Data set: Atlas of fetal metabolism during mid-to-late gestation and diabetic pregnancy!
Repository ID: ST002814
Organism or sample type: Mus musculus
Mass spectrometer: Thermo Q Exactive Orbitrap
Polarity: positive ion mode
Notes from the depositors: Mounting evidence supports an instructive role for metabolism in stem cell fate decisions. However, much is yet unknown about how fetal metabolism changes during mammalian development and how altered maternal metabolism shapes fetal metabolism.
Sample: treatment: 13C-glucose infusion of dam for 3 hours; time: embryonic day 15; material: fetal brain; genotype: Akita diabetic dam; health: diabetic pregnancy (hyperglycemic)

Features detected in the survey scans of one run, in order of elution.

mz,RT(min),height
422.863,20.84,9.9e3
240.048,20.84,7.3e3
212.016,20.90,2.3e4
299.956,20.90,4.6e3
116.107,20.90,3.7e3
96.024,20.96,4.0e3
423.181,20.96,3.9e3
101.060,20.96,3.8e3
240.170,21.02,5.0e3
468.242,21.02,4.6e3
73.065,21.02,3.9e3
300.201,21.02,3.9e3
217.949,21.07,6.0e3
306.928,21.07,5.2e3
454.869,21.07,4.4e3
375.902,21.07,4.3e3
118.091,21.07,3.7e3
212.128,21.14,5.6e4
250.933,21.14,4.1e3
260.997,21.19,7.9e3
370.233,21.19,4.4e3
271.226,21.19,4.0e3
172.169,21.19,3.7e3
219.982,21.25,3.4e4
212.118,21.25,1.2e4
261.945,21.25,4.5e3
298.959,21.25,4.2e3
137.081,21.25,3.8e3
340.915,21.31,1.9e4
191.027,21.31,5.4e3
244.933,21.31,4.1e3
169.086,21.31,4.0e3
91.054,21.31,3.9e3
222.946,21.37,8.7e3
274.959,21.37,7.5e3
143.030,21.37,4.7e3
440.874,21.37,4.2e3
341.937,21.37,3.6e3
112.076,21.37,3.4e3
360.901,21.43,6.0e3
352.937,21.43,5.9e3
179.010,21.43,4.1e3
271.090,21.43,3.9e3
297.959,21.48,3.1e4
180.044,21.48,2.5e4
174.013,21.48,7.1e3
218.984,21.54,5.5e3
206.102,21.54,4.8e3
165.070,21.54,4.5e3
300.201,21.54,4.3e3
194.098,21.54,3.9e3
104.099,21.60,4.6e3
245.019,21.60,4.5e3
212.176,21.66,5.8e4
120.024,21.66,1.7e4
382.199,21.66,4.4e3
274.993,21.72,3.2e4
331.943,21.72,4.2e3
145.019,21.77,2.5e4
156.002,21.77,1.1e4
359.921,21.77,7.8e3
138.070,21.77,7.0e3
353.934,21.77,3.9e3
198.001,21.83,3.6e4
173.017,21.83,3.4e4
374.902,21.83,3.0e4
251.978,21.83,2.7e4
296.925,21.83,2.6e4
163.033,21.83,1.0e4
247.982,21.83,9.6e3
256.983,21.83,7.7e3
262.937,21.83,6.9e3
143.048,21.83,6.0e3
223.954,21.83,4.0e3
263.960,21.83,3.8e3
82.014,21.83,3.8e3
140.959,21.83,3.4e3
273.959,21.89,7.0e4
212.179,21.89,4.2e4
174.001,21.89,3.1e4
121.019,21.89,2.9e4
274.943,21.89,2.1e4
142.005,21.89,2.0e4
277.957,21.89,1.5e4
300.922,21.89,1.3e4
199.996,21.89,1.2e4
196.967,21.89,1.1e4
199.980,21.89,1.1e4
294.024,21.89,1.1e4
538.838,21.89,7.4e3
419.914,21.89,7.4e3
337.940,21.89,6.9e3
419.892,21.89,6.0e3
375.924,21.89,5.9e3
203.006,21.89,5.8e3
275.977,21.89,5.7e3
316.990,21.89,5.4e3
223.980,21.89,5.1e3
217.006,21.89,5.0e3
143.070,21.89,4.9e3
96.024,21.89,4.3e3
124.004,21.89,4.2e3
334.960,21.89,4.2e3
171.053,21.89,4.1e3
213.016,21.89,3.8e3
172.169,21.89,3.7e3
119.040,21.95,1.3e5
346.981,21.95,4.1e4
403.937,21.95,6.2e3
280.983,21.95,6.1e3
118.006,21.95,5.4e3
278.927,21.95,5.3e3
226.107,21.95,4.8e3
150.026,21.95,4.2e3
370.233,21.95,4.2e3
104.043,21.95,3.8e3
262.124,21.95,3.8e3
121.973,21.95,3.8e3
162.045,22.00,1.4e4
257.967,22.00,7.5e3
188.024,22.00,6.5e3
219.971,22.00,5.8e3
437.924,22.00,5.0e3
445.054,22.00,4.3e3
206.139,22.00,3.7e3
250.994,22.06,4.5e4
212.076,22.06,1.8e4
275.956,22.06,6.3e3
335.906,22.06,4.9e3
462.882,22.06,4.6e3
172.110,22.06,3.8e3
212.059,22.12,4.7e4
102.055,22.12,2.1e4
233.967,22.12,1.9e4
178.968,22.12,1.2e4
384.904,22.12,7.3e3
282.924,22.12,6.7e3
171.172,22.12,6.1e3
458.885,22.12,5.7e3
203.993,22.12,4.7e3
84.045,22.12,4.6e3
161.050,22.12,4.0e3
195.983,22.18,3.7e4
373.944,22.18,1.6e4
95.040,22.18,1.4e4
215.973,22.18,1.2e4
212.071,22.18,1.1e4
450.009,22.18,7.0e3
140.021,22.18,6.8e3
182.029,22.18,5.5e3
471.882,22.18,4.9e3
277.969,22.18,4.8e3
260.943,22.18,4.7e3
189.123,22.18,4.1e3
281.970,22.18,4.0e3
197.017,22.23,8.9e4
351.936,22.23,4.7e4
418.892,22.23,2.6e4
269.004,22.23,1.9e4
216.048,22.23,1.5e4
157.028,22.23,1.2e4
155.990,22.23,8.6e3
180.003,22.23,7.5e3
180.086,22.23,6.5e3
223.050,22.23,6.2e3
118.100,22.23,4.8e3
325.960,22.23,4.4e3
341.937,22.23,4.2e3
239.932,22.23,4.2e3
348.978,22.23,3.9e3
163.029,22.29,2.5e4
165.067,22.29,9.4e3
164.024,22.29,6.3e3
198.961,22.29,4.4e3
179.010,22.29,4.2e3
166.046,22.34,5.7e4
195.977,22.34,1.9e4
139.029,22.34,1.5e4
198.097,22.34,1.3e4
124.041,22.34,7.0e3
437.897,22.34,6.9e3
169.086,22.34,4.5e3
104.099,22.34,4.4e3
142.052,22.34,3.9e3
174.076,22.34,3.8e3
196.118,22.40,6.0e3
212.012,22.46,6.1e4
118.052,22.46,5.4e3
251.993,22.46,4.9e3
288.195,22.46,4.5e3
212.125,22.51,4.0e4
135.067,22.51,3.6e4
282.972,22.51,9.2e3
197.008,22.51,8.5e3
88.058,22.51,4.7e3
100.025,22.51,4.4e3
182.023,22.57,6.2e4
140.997,22.57,1.8e4
168.044,22.57,8.0e3
125.038,22.57,7.3e3
167.046,22.57,6.5e3
116.002,22.57,5.9e3
205.118,22.57,4.2e3
84.081,22.57,4.1e3
217.081,22.57,3.9e3
139.018,22.63,1.2e5
212.178,22.63,6.1e4
97.992,22.63,4.0e4
141.051,22.63,3.3e4
122.006,22.63,3.1e4
203.955,22.63,3.1e4
136.950,22.63,2.1e4
291.068,22.63,1.8e4
200.932,22.63,7.5e3
356.005,22.63,7.4e3
260.911,22.63,6.1e3
220.919,22.63,4.9e3
225.123,22.63,4.7e3
128.953,22.69,9.7e4
202.921,22.69,5.1e4
137.984,22.69,4.5e4
168.946,22.69,4.4e4
162.929,22.69,3.8e4
186.944,22.69,3.4e4
120.972,22.69,3.1e4
290.034,22.69,1.8e4
96.958,22.69,1.6e4
274.056,22.69,1.5e4
226.936,22.69,1.5e4
268.893,22.69,1.4e4
275.090,22.69,1.2e4
234.917,22.69,1.1e4
166.975,22.69,1.0e4
212.129,22.74,6.1e4
257.153,22.74,6.0e4
212.103,22.74,4.4e4
256.058,22.74,4.0e4
212.033,22.74,1.7e4
126.053,22.74,1.5e4
202.068,22.74,1.0e4
296.051,22.74,9.9e3
212.014,22.80,7.5e4
212.062,22.80,7.2e4
212.084,22.80,6.6e4
406.221,22.80,3.6e4
215.094,22.80,3.3e4
212.081,22.80,2.6e4
370.233,22.80,2.5e4
173.128,22.80,1.7e4
212.111,22.80,1.7e4
107.070,22.80,1.6e4
287.221,22.80,1.4e4
271.226,22.80,1.1e4
290.268,22.86,1.7e5
432.237,22.86,1.0e5
278.211,22.86,7.5e4
212.105,22.86,5.7e4
327.007,22.86,4.9e4
304.247,22.86,4.4e4
284.196,22.86,4.0e4
295.237,22.86,4.0e4
318.300,22.86,3.5e4
288.253,22.86,3.2e4
258.206,22.86,2.9e4
423.248,22.86,2.6e4
378.900,22.86,2.3e4
267.206,22.86,2.1e4
318.938,22.86,2.1e4
316.284,22.86,2.1e4
249.185,22.86,2.0e4
212.137,22.86,2.0e4
438.378,22.86,2.0e4
452.880,22.86,1.9e4
376.341,22.86,1.9e4
394.352,22.86,1.8e4
306.299,22.86,1.7e4
217.179,22.86,1.7e4
350.326,22.86,1.6e4
335.157,22.86,1.6e4
257.222,22.86,1.5e4
328.201,22.86,1.5e4
545.998,22.86,1.5e4
331.001,22.86,1.4e4
174.149,22.86,1.4e4
285.216,22.86,1.4e4
453.902,22.86,1.3e4
299.257,22.86,1.3e4
348.310,22.86,1.3e4
339.263,22.86,1.2e4
243.137,22.86,1.2e4
482.404,22.86,1.1e4
452.394,22.86,1.1e4
294.206,22.86,1.0e4
364.341,22.86,9.9e3
388.211,22.86,9.7e3
380.336,22.86,9.5e3
274.931,22.86,9.4e3
380.300,22.86,9.2e3
541.042,22.86,9.1e3
146.117,22.86,8.7e3
331.201,22.86,8.5e3
445.164,22.86,8.5e3
267.171,22.86,8.3e3
346.031,22.86,8.3e3
215.102,22.86,7.4e3
242.175,22.86,7.0e3
149.023,22.91,1.5e5
447.913,22.91,1.2e5
449.911,22.91,9.5e4
430.887,22.91,8.8e4
432.884,22.91,7.2e4
445.917,22.91,6.8e4
415.210,22.91,6.8e4
212.086,22.91,5.3e4
330.169,22.91,5.2e4
205.086,22.91,4.9e4
428.890,22.91,4.9e4
272.258,22.91,4.6e4
329.004,22.91,4.5e4
405.199,22.91,4.4e4
214.180,22.91,4.2e4
451.908,22.91,4.0e4
315.158,22.91,3.8e4
258.242,22.91,3.4e4
332.279,22.91,3.4e4
244.226,22.91,3.3e4
315.252,22.91,3.1e4
434.881,22.91,3.0e4
231.116,22.91,2.8e4
375.936,22.91,2.7e4
256.226,22.91,2.5e4
330.217,22.91,2.5e4
400.887,22.91,2.4e4
186.149,22.91,2.4e4
353.265,22.91,2.3e4
381.296,22.91,2.2e4
297.159,22.91,2.1e4
177.127,22.91,2.1e4
313.982,22.91,2.1e4
353.206,22.91,2.0e4
216.196,22.91,1.9e4
370.981,22.91,1.8e4
222.149,22.91,1.8e4
313.190,22.91,1.8e4
262.237,22.91,1.7e4
227.200,22.91,1.7e4
255.231,22.91,1.6e4
212.115,22.91,1.6e4
286.273,22.91,1.6e4
194.154,22.91,1.6e4
268.190,22.91,1.5e4
161.096,22.91,1.4e4
310.200,22.91,1.4e4
166.086,22.91,1.4e4
201.185,22.91,1.4e4
213.184,22.91,1.3e4
293.222,22.91,1.3e4
240.195,22.91,1.3e4
246.196,22.91,1.3e4
311.944,22.91,1.2e4
234.185,22.91,1.2e4
232.190,22.91,1.2e4
265.190,22.91,1.2e4
230.211,22.91,1.2e4
241.216,22.91,1.1e4
273.253,22.91,1.1e4
283.262,22.91,1.1e4
270.242,22.91,9.8e3
221.017,22.91,9.4e3
275.257,22.91,8.8e3
171.053,22.91,8.7e3
400.243,22.96,1.9e5
238.180,22.96,1.1e5
117.070,22.96,9.2e4
250.180,22.96,9.0e4
383.217,22.96,8.5e4
158.154,22.96,7.5e4
200.201,22.96,4.5e4
200.164,22.96,4.4e4
172.169,22.96,4.1e4
224.200,22.96,4.0e4
220.169,22.96,3.9e4
223.096,22.96,3.5e4
186.185,22.96,3.2e4
300.289,22.96,2.9e4
211.169,22.96,2.8e4
223.180,22.96,2.4e4
214.216,22.96,2.4e4
680.479,22.96,2.3e4
212.108,22.96,2.2e4
242.247,22.96,2.1e4
219.098,22.96,1.8e4
240.170,22.96,1.8e4
212.075,22.96,1.7e4
212.053,22.96,1.7e4
144.138,22.96,1.6e4
162.112,22.96,1.6e4
226.180,22.96,1.6e4
241.085,22.96,1.6e4
286.201,22.96,1.4e4
